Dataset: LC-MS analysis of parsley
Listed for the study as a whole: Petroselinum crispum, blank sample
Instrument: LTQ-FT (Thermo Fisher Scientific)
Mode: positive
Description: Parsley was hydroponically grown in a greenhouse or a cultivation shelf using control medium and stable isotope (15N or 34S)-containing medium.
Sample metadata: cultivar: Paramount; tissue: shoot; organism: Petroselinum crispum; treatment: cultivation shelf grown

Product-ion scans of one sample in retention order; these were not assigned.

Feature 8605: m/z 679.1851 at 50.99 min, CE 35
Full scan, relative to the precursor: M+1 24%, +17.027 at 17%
# m/e, height
271.0865, 100
431.0068, 2
464.3808, 2
519.1249, 6
522.0751, 3
523.1786, 2
553.5350, 3
593.1466, 12
628.3753, 2
635.3672, 7
642.5407, 2
646.3089, 4
647.4131, 11
660.2648, 13
661.3281, 9

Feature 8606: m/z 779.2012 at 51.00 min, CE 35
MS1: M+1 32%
# m/e, height
271.0771, 89
313.1326, 2
433.1465, 7
475.2839, 3
519.1649, 100
531.2388, 6
693.2167, 4
760.4465, 4
761.3948, 4

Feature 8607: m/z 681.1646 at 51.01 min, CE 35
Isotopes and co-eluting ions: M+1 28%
# m/e, height
258.0736, 3
271.1300, 2
272.1654, 3
286.1212, 9
301.0893, 100
463.0933, 5
505.2365, 4
549.2022, 48
595.1238, 6
648.2103, 2
662.3738, 3
663.2193, 3

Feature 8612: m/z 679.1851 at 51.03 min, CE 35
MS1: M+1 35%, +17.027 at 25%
# m/e, height
271.0836, 100
313.1644, 2
431.3051, 2
519.1765, 3
593.2238, 10
628.4484, 3
635.1071, 4
647.3381, 9
660.2740, 4
661.2338, 8

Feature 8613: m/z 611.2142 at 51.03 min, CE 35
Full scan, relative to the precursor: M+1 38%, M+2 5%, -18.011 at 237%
# m/e, height
290.8898, 7
309.0231, 100
310.2764, 16
327.0140, 6
344.9745, 10
356.9644, 4
520.5936, 4
521.2544, 21
522.2687, 4
539.0593, 40
540.1443, 9
556.3388, 7
557.0661, 42
558.1638, 7
567.3867, 3
575.1309, 17
592.4590, 11
593.3772, 7

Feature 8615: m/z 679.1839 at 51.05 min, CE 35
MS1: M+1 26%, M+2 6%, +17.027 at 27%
# m/e, height
271.0848, 100
299.1480, 3
519.1722, 10
522.3923, 3
593.2282, 12
635.0617, 4
646.2327, 2
647.3985, 9
660.4903, 5
661.2966, 9

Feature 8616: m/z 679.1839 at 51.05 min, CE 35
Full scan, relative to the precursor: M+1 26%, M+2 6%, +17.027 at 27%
# m/e, height
258.1125, 3
271.1180, 4
272.1488, 4
286.1619, 10
301.1058, 100
433.2089, 2
463.1801, 5
505.1028, 4
549.1927, 53
595.2576, 6
648.3909, 2

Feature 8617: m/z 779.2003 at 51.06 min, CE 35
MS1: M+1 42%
# m/e, height
271.0637, 100
272.1384, 46
367.3058, 2
433.1553, 7
434.1158, 7
475.2144, 3
501.1897, 2
519.2140, 86
520.1497, 83
531.4402, 4
532.4446, 6
693.2977, 3
694.2941, 3
761.2361, 3
762.3731, 6

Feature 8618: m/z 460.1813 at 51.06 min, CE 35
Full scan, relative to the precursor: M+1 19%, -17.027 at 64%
# m/e, height
166.9645, 6
178.0014, 4
189.0280, 5
191.0334, 6
195.0600, 86
219.0550, 100
230.9526, 4
237.0665, 10
261.1015, 70
285.1337, 10
303.0897, 43
389.0089, 14
407.0086, 93
415.2476, 4
424.9207, 26
441.1729, 7
442.1892, 11
442.8506, 21

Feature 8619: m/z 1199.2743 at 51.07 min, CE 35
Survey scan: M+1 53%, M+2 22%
# m/e, height
472.1086, 29
519.7361, 9
647.4594, 15
650.8796, 17
698.3489, 13
856.3885, 8
871.6178, 12
905.3518, 11
957.2032, 9
1018.6023, 15
1033.8698, 12
1060.3108, 21
1066.2045, 11
1103.8560, 100
1114.3778, 13
1152.5507, 16
1155.1930, 24
1181.3369, 16

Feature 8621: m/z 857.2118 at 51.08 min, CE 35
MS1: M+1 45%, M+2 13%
# m/e, height
271.1396, 63
275.1602, 2
313.1110, 2
321.1946, 4
323.1898, 2
433.1382, 8
475.2591, 2
501.2400, 2
519.2278, 100
587.1736, 3
609.1587, 6
651.2659, 7
703.0748, 4
771.0692, 4
838.6708, 3
839.5195, 2

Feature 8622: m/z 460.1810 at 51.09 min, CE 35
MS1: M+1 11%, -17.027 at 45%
# m/e, height
163.0467, 5
166.9908, 7
178.0377, 8
189.1151, 4
191.1637, 6
195.0724, 84
219.0465, 100
230.9877, 4
236.9950, 9
261.1593, 74
285.1952, 11
303.2092, 47
321.1860, 4
389.1039, 15
407.1140, 69
425.0195, 24
442.2378, 10
442.8768, 16

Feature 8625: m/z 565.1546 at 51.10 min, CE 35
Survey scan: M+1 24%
# m/e, height
271.0924, 100
317.0868, 32
403.2750, 5
433.1182, 45
479.0590, 5
546.6733, 2
547.4905, 3

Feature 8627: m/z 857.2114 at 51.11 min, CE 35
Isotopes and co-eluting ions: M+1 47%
# m/e, height
271.0616, 63
275.0758, 2
321.0788, 5
323.2191, 3
339.1133, 2
433.1772, 9
475.0928, 3
501.1686, 2
519.1456, 100
587.3436, 3
609.2228, 5
651.0478, 8
702.8987, 3
771.0949, 3
839.2148, 4

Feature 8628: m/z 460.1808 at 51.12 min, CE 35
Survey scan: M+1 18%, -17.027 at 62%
# m/e, height
163.1121, 6
167.1332, 6
178.1285, 6
188.9363, 4
191.1571, 8
195.0837, 78
219.0262, 100
237.0597, 9
261.1291, 74
285.1749, 9
303.1306, 43
389.1336, 15
406.4205, 8
407.0498, 75
424.9265, 24
441.2110, 6
442.2867, 13
443.0384, 16

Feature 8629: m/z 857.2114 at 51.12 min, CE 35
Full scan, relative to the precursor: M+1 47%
# m/e, height
271.0925, 60
272.1262, 7
313.1562, 3
321.1772, 6
403.2516, 2
433.1470, 6
475.2560, 3
519.1721, 100
520.1592, 17
587.1164, 2
609.1812, 3
651.2562, 7
703.2685, 3
771.0515, 3
839.2644, 2

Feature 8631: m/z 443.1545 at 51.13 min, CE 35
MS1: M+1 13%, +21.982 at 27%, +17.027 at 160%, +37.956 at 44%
# m/e, height
132.9590, 7
219.0157, 12
261.0459, 11
262.8167, 28
292.7942, 66
293.9173, 11
294.9691, 100
296.0187, 9
299.1190, 21
398.0737, 49
399.3280, 46
401.6677, 7
407.0767, 33
423.8537, 10
424.5012, 81
425.2589, 53
433.1952, 8
434.2441, 7

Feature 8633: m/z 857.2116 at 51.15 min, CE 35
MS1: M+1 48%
# m/e, height
271.0463, 67
321.1326, 5
323.1977, 3
339.0406, 2
433.2089, 7
475.2440, 3
519.1591, 100
587.1917, 3
609.2900, 4
651.2627, 7
703.2263, 3
771.0928, 3

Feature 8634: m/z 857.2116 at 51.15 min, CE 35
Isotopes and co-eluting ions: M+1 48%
# m/e, height
271.0727, 66
272.0689, 6
321.1884, 5
323.2136, 2
433.1393, 8
475.1697, 3
519.1734, 100
520.1814, 15
587.2733, 2
609.1337, 4
651.1138, 7
703.1671, 4
771.1706, 4
839.2112, 2

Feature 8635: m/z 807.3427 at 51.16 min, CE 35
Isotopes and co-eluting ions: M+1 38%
# m/e, height
613.3027, 32
644.8080, 2
645.4399, 12
652.3333, 3
684.3375, 5
775.4213, 100

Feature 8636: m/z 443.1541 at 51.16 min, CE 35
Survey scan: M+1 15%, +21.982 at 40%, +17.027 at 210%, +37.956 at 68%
# m/e, height
162.8688, 9
195.1100, 8
219.1707, 17
240.9583, 9
259.1490, 38
261.2334, 13
262.9073, 29
292.8488, 89
295.0811, 100
296.1909, 8
299.1979, 23
397.3712, 10
398.3056, 50
399.4038, 31
407.3467, 15
410.9217, 10
425.3179, 65
433.4054, 9

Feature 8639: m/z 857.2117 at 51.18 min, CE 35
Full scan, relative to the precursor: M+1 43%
# m/e, height
271.0818, 63
272.1791, 5
321.1251, 5
323.1724, 2
433.0826, 7
475.2175, 3
501.1395, 2
519.1763, 100
520.2039, 11
587.1383, 3
609.1656, 5
651.1888, 7
703.1519, 4
770.9958, 4
839.2733, 2

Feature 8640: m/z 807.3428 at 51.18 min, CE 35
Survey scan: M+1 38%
# m/e, height
613.2973, 34
645.3076, 17
652.3249, 5
684.3907, 4
757.3910, 2
775.4351, 100

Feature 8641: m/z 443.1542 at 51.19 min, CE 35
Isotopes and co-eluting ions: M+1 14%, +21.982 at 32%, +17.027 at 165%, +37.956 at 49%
# m/e, height
144.9761, 8
162.9616, 11
194.9687, 6
226.2516, 6
241.0072, 5
259.0044, 27
261.1503, 7
263.1889, 8
292.8216, 72
294.8307, 100
296.0281, 8
299.1627, 17
303.1063, 5
310.0842, 5
398.2797, 26
399.4034, 20
407.1344, 21
425.3040, 33

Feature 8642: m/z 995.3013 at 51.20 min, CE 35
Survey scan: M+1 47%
# m/e, height
433.1716, 6
519.2533, 56
561.2563, 5
660.6019, 3
673.7819, 4
699.0895, 3
729.3501, 7
771.6804, 3
832.5311, 3
863.2363, 3
941.2820, 7
951.5886, 5
959.3127, 22
967.9160, 7
969.3850, 5
976.4901, 33
977.3265, 100
980.9021, 6

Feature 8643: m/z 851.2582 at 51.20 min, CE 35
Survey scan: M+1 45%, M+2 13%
# m/e, height
271.1627, 54
272.0438, 5
433.1042, 8
519.2039, 72
520.1454, 19
521.0821, 4
549.2015, 4
585.3453, 11
674.2800, 4
791.4858, 4
807.1537, 6
815.4005, 11
817.0274, 4
818.7915, 5
819.6494, 5
832.4425, 27
833.2948, 100
834.6953, 3

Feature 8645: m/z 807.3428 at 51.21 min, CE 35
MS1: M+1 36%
# m/e, height
613.3524, 30
645.2670, 16
652.3303, 5
684.3062, 5
757.2321, 2
775.3596, 100

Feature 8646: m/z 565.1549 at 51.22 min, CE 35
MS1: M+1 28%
# m/e, height
271.0722, 100
317.1998, 23
403.1124, 3
433.0986, 40
479.1379, 2

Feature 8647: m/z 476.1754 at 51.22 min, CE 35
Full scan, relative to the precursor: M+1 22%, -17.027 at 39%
# m/e, height
147.0437, 3
151.0450, 2
155.0320, 5
170.0774, 18
179.0228, 9
183.0543, 3
193.1501, 2
211.0785, 100
248.1361, 2
301.2070, 2
319.1065, 27
336.9841, 2
405.1097, 8
423.1541, 9
441.0168, 16
457.2584, 3
458.4907, 9
459.2196, 13

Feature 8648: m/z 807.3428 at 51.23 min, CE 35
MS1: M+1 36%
# m/e, height
613.3093, 28
614.4024, 19
645.2858, 20
646.3417, 11
652.3655, 4
653.3885, 3
684.3582, 6
685.3013, 4
775.3801, 100
776.3870, 80
790.4734, 2

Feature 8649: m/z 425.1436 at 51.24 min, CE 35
# m/e, height
178.1461, 7
188.9911, 4
191.0727, 4
207.1747, 17
217.2255, 5
219.1272, 57
231.2326, 4
248.8683, 5
261.1018, 19
267.0741, 5
285.2232, 7
303.1218, 45
321.0407, 12
365.0307, 4
373.2462, 4
389.2024, 22
406.4287, 19
407.1989, 100

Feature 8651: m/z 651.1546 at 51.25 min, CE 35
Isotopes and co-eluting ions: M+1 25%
# m/e, height
271.0601, 100
272.1382, 15
433.2043, 4
475.1498, 3
519.1757, 65
520.1365, 16
565.1769, 6

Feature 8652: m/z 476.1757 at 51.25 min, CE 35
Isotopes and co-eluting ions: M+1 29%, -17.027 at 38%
# m/e, height
147.0323, 3
155.0115, 6
170.0844, 16
179.0064, 7
183.1015, 3
211.0247, 100
248.0469, 2
266.0921, 3
301.0989, 2
319.2150, 23
405.1494, 8
423.0750, 8
441.1431, 17
457.2957, 3
458.5111, 6
459.1525, 12

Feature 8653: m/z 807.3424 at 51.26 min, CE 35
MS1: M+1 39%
# m/e, height
613.2985, 21
614.4019, 23
645.2609, 11
646.3283, 12
652.3021, 3
653.1933, 4
684.3223, 4
685.3959, 4
758.5049, 2
775.3677, 52
776.3624, 100
790.3679, 2

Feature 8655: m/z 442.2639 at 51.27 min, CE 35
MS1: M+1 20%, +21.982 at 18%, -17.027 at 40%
# m/e, height
144.9585, 7
162.8908, 17
223.0576, 5
241.0702, 4
259.0923, 19
262.8083, 11
276.9977, 6
293.0081, 50
294.9988, 100
299.2236, 17
310.3344, 3
325.2232, 5
396.3900, 5
397.2875, 18
398.2712, 23
424.3923, 50
425.0616, 17
433.1264, 5

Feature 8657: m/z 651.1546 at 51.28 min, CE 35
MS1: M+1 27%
# m/e, height
271.0688, 100
272.0280, 14
433.1142, 5
475.1744, 4
519.1972, 61
520.1975, 13
565.1305, 4
633.2496, 2

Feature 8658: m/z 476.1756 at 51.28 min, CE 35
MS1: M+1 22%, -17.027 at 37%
# m/e, height
146.9992, 2
155.0721, 6
169.9909, 16
178.9635, 7
193.1768, 2
211.0247, 100
248.0424, 2
249.0931, 2
301.2160, 3
319.1166, 20
405.1115, 7
423.0592, 9
441.1048, 16
458.5221, 9
459.2698, 10

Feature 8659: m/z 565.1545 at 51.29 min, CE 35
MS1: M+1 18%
# m/e, height
271.0754, 100
317.0620, 18
403.0858, 4
433.0978, 47
479.1205, 3

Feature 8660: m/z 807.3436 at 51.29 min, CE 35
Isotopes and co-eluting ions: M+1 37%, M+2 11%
# m/e, height
613.3384, 17
614.3777, 25
645.2624, 11
646.2886, 11
652.2654, 2
653.2344, 4
684.2312, 3
685.2045, 3
758.4285, 3
775.3723, 50
776.3658, 100
790.2758, 3

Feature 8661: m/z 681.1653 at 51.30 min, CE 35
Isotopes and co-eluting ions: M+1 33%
# m/e, height
258.0953, 3
286.0943, 12
301.1257, 100
302.1950, 23
433.2240, 3
463.0765, 4
464.0640, 2
505.1472, 3
549.1588, 50
550.2390, 17
595.0836, 6
596.1663, 3
663.2833, 2

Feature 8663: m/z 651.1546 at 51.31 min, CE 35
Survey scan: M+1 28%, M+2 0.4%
# m/e, height
271.0706, 100
272.0692, 14
403.2250, 2
433.1276, 4
475.2498, 3
519.1591, 59
520.1679, 13
565.1224, 6

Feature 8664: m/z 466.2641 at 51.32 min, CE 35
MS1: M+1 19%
# m/e, height
137.0492, 7
227.1105, 4
240.9560, 8
258.2777, 4
258.9053, 40
269.2406, 5
287.1412, 4
295.0870, 62
303.2674, 11
304.2047, 7
317.1491, 8
330.0782, 6
379.2793, 7
403.1248, 4
421.2199, 100
422.1823, 29
447.4562, 8
448.2645, 20

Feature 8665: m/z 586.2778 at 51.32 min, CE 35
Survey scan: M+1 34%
# m/e, height
261.2635, 26
308.1399, 3
390.2346, 3
439.3058, 8
464.3059, 6
465.3953, 2
493.2070, 2
523.0618, 4
528.3493, 26
540.1783, 2
542.3214, 2
567.7304, 17
568.3767, 100
569.3502, 2

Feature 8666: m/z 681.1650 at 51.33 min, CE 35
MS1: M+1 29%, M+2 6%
# m/e, height
258.1129, 3
286.0800, 10
287.1990, 3
301.0546, 100
302.1548, 39
433.2189, 3
463.0827, 4
464.0376, 3
505.1606, 5
506.1544, 2
549.1240, 50
550.1334, 26
595.1020, 6
596.1862, 4
663.2441, 2

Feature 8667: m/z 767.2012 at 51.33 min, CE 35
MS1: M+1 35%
# m/e, height
229.1407, 2
258.0894, 7
271.0989, 6
272.1969, 4
286.0405, 3
301.1202, 85
343.2144, 3
434.2458, 3
463.2256, 8
505.2441, 6
519.3037, 6
531.2296, 3
549.1837, 100
635.2391, 8
681.3210, 7
734.3690, 3
748.3386, 5
749.3380, 4

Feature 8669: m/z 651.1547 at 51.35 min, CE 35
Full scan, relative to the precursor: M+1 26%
# m/e, height
271.0938, 100
433.1882, 7
475.2195, 4
519.2471, 55
565.0591, 5
632.3884, 2
633.3345, 2

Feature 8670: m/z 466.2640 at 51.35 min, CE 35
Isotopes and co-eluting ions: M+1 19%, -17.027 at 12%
# m/e, height
137.1508, 9
222.9904, 6
241.0457, 10
259.1367, 19
269.1573, 8
294.3670, 15
295.0853, 100
303.2132, 17
304.1176, 13
312.7540, 6
317.0736, 13
330.0202, 14
379.2125, 8
403.1780, 6
421.2054, 82
422.2382, 21
447.2481, 10
448.2836, 15

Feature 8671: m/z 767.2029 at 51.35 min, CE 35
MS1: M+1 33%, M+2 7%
# m/e, height
229.0420, 2
258.1385, 8
271.1120, 5
272.1782, 2
286.0063, 3
301.0855, 77
343.1252, 2
463.1246, 10
505.1259, 5
519.3102, 4
549.1290, 100
591.0576, 2
635.0993, 5
681.0987, 8
734.4274, 3
748.2823, 3
749.2975, 4

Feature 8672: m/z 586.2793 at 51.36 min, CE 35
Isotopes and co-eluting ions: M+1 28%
# m/e, height
308.2679, 3
390.3399, 3
421.3703, 3
439.4238, 4
493.4479, 4
523.2159, 6
528.4469, 30
541.3708, 2
550.1382, 6
567.4780, 16
568.3192, 100

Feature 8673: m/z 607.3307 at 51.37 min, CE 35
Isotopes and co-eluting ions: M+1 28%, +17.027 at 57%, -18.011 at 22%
# m/e, height
271.1824, 100
337.3178, 4
407.2658, 4
431.1719, 4
475.2320, 52
530.4170, 4
535.3267, 4
547.2222, 7
552.3909, 3
555.7264, 3
563.2307, 21
570.6441, 5
571.4600, 5
573.5801, 4
575.2856, 4
588.4541, 15
589.3651, 30
590.4101, 8

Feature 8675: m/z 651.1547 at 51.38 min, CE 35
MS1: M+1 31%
# m/e, height
271.0781, 100
433.1099, 5
475.1238, 2
519.1293, 58
565.1128, 4

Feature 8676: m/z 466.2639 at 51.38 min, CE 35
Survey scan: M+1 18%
# m/e, height
137.0901, 8
177.1008, 3
223.1406, 3
240.9511, 12
257.9392, 5
258.8445, 49
269.1696, 6
276.9150, 7
287.2973, 3
294.9469, 100
303.2983, 4
304.1176, 5
312.7089, 5
317.1318, 8
330.0931, 13
421.2129, 23
422.1877, 12
448.2815, 10

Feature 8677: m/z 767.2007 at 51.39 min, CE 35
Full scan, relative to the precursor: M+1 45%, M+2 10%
# m/e, height
258.0835, 6
271.1628, 4
272.0443, 2
286.1565, 3
301.0702, 84
343.1842, 3
463.1231, 10
505.2234, 4
519.2158, 7
531.1678, 3
549.1671, 100
635.1122, 5
681.1710, 7
734.3603, 2
748.2177, 3
749.1945, 4

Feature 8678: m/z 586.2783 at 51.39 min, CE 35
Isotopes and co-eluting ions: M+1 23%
# m/e, height
261.1499, 17
308.1151, 4
390.3872, 2
439.1729, 9
463.8907, 2
511.3118, 3
523.2012, 4
528.2616, 20
541.2057, 3
549.8031, 2
568.2158, 100

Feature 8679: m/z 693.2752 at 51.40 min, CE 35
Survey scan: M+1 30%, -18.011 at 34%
# m/e, height
271.0404, 42
285.2504, 15
287.2892, 9
339.1642, 9
389.1768, 4
403.0710, 5
445.1635, 6
519.1827, 18
607.1143, 7
625.2311, 7
633.4321, 5
639.4521, 3
643.4348, 9
651.3862, 8
657.4688, 8
661.3411, 7
674.7750, 14
675.4547, 100

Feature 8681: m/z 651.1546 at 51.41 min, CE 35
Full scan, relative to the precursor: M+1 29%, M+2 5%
# m/e, height
271.0793, 100
433.1913, 5
475.1576, 4
519.1439, 64
565.0413, 5

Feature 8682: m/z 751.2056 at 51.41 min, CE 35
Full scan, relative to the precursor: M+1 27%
# m/e, height
271.0714, 56
433.2002, 8
475.2918, 2
503.3198, 4
519.2152, 100
665.2761, 3
733.3412, 4

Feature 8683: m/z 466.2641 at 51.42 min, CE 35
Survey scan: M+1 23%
# m/e, height
201.1355, 34
203.2528, 26
219.1173, 18
258.2382, 20
258.9407, 70
259.8896, 26
294.9547, 100
296.0871, 72
305.0842, 19
318.1892, 14
330.1413, 13
333.2397, 36
402.2348, 22
407.3652, 18
423.3035, 27
431.4202, 22
448.6716, 31
449.2893, 99

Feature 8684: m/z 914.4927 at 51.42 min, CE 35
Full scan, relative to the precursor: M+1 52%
# m/e, height
264.0553, 40
516.2069, 29
636.6092, 53
715.6486, 39
739.3895, 63
745.5941, 42
752.7147, 39
796.5635, 35
816.1847, 32
866.1063, 30
869.6840, 38
870.7789, 78
878.4035, 57
887.8892, 39
893.5058, 62
895.3909, 60
896.4131, 100
897.7346, 39

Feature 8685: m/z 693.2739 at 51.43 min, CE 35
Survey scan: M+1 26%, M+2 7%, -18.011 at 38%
# m/e, height
271.0844, 89
273.2957, 6
285.1494, 11
287.3193, 11
400.4523, 4
403.2962, 4
445.3070, 4
475.1041, 6
480.3896, 4
501.2361, 4
519.2026, 41
607.0950, 18
625.2487, 6
633.3062, 4
643.2303, 7
651.3922, 5
657.3217, 7
675.2386, 100

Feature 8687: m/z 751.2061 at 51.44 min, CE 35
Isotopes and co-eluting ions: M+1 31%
# m/e, height
271.0750, 65
433.1732, 9
475.1790, 5
503.1590, 4
519.1330, 100
665.2476, 4
733.3450, 2

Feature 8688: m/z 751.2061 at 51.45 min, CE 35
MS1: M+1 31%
# m/e, height
271.0551, 65
272.1806, 20
433.1855, 6
434.2356, 4
475.1559, 4
485.4128, 2
501.2114, 2
503.2250, 4
504.2756, 3
519.1920, 100
520.2578, 48
665.2013, 2
733.3766, 4
734.3762, 3

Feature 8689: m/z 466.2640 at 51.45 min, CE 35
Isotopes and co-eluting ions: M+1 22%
# m/e, height
201.2099, 20
219.1779, 12
258.7415, 36
259.8215, 29
287.1859, 13
294.9006, 100
296.0660, 52
305.1839, 20
318.0695, 12
330.0610, 14
333.2306, 16
423.2236, 15
431.2813, 31
448.5363, 29
449.4005, 78
450.7181, 16
451.4192, 22
458.3969, 12

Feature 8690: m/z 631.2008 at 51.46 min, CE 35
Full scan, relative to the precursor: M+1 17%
# m/e, height
291.0971, 27
323.2348, 100
365.1356, 18
431.2880, 10
535.2105, 18
545.4738, 8
553.2814, 26
569.5347, 12
570.6164, 11
571.4163, 53
585.4186, 8
586.5226, 21
587.5063, 59
595.3461, 33
598.3112, 21
599.3284, 20
612.3910, 19
613.3108, 54

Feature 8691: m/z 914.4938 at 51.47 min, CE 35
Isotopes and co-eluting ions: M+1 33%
# m/e, height
665.4671, 45
751.5261, 55
752.6738, 55
768.2527, 38
793.4013, 95
810.5297, 41
857.8990, 67
858.5181, 63
861.1169, 43
864.1944, 61
876.7674, 48
878.3876, 67
880.2355, 71
890.8619, 87
892.0878, 100
895.2493, 71
896.4012, 75
897.2434, 51

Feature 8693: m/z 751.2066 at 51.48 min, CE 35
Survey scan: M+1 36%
# m/e, height
271.0803, 62
433.1700, 8
475.2573, 4
503.2126, 4
519.1769, 100
665.2407, 3

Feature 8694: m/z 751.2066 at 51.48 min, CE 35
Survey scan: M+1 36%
# m/e, height
271.1000, 61
272.0876, 12
433.1596, 8
475.1943, 3
503.2282, 5
504.3000, 2
519.1851, 100
520.1651, 34
733.1870, 3

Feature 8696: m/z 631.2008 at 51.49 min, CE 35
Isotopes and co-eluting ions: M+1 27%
# m/e, height
291.2336, 32
315.3052, 5
323.1877, 100
333.2546, 5
365.3233, 21
389.2712, 9
431.1947, 10
449.2139, 5
535.0812, 14
553.2271, 32
571.2687, 45
586.4197, 13
587.4513, 48
595.0850, 24
598.3633, 19
599.3199, 8
612.5012, 23
613.2997, 60

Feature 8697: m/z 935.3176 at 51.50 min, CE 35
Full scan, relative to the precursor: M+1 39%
# m/e, height
271.1248, 100
313.2702, 7
337.1952, 7
433.1135, 46
439.3891, 7
456.9410, 11
485.7298, 6
565.3124, 13
691.2977, 7
726.7628, 8
727.3788, 28
773.1520, 19
802.2358, 8
812.9741, 6
853.1689, 6
889.2575, 55
916.4832, 17
917.3545, 15

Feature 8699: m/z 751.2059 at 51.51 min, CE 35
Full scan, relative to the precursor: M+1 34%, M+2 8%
# m/e, height
271.0591, 59
272.0753, 10
433.1406, 7
434.1580, 2
475.1726, 4
503.3270, 4
519.1490, 100
520.1417, 28
665.1468, 3
733.2567, 2

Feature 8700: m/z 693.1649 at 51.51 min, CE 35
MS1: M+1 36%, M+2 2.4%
# m/e, height
271.0691, 100
313.1572, 2
339.3065, 2
433.3039, 3
445.1663, 3
475.2078, 3
501.1837, 2
518.6575, 2
519.2607, 36
607.1461, 14
643.2075, 2
649.1757, 4
661.3354, 7
674.1943, 4
675.2715, 14

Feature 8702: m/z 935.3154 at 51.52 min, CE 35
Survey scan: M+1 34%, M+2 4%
# m/e, height
271.1061, 100
433.1026, 44
439.1674, 9
519.3048, 5
579.3763, 5
709.1998, 10
727.1279, 32
759.0561, 7
769.3030, 6
773.2126, 26
777.6347, 6
803.2814, 4
853.1739, 5
871.0959, 4
889.2313, 70
889.8691, 5
916.4340, 11
917.4134, 10

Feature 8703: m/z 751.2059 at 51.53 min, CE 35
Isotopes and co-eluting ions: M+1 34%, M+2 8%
# m/e, height
271.0771, 55
272.1041, 38
273.1130, 3
433.2459, 4
434.1091, 7
476.1666, 3
503.2755, 2
504.2541, 6
519.2747, 57
520.2032, 100
521.1462, 15
666.2488, 3
734.1613, 4

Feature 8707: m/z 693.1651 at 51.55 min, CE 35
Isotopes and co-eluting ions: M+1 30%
# m/e, height
271.0673, 100
313.1082, 3
433.2167, 4
445.1194, 4
475.1854, 3
501.1206, 3
519.2499, 35
607.0497, 14
661.4025, 3
674.5115, 5
675.4059, 7
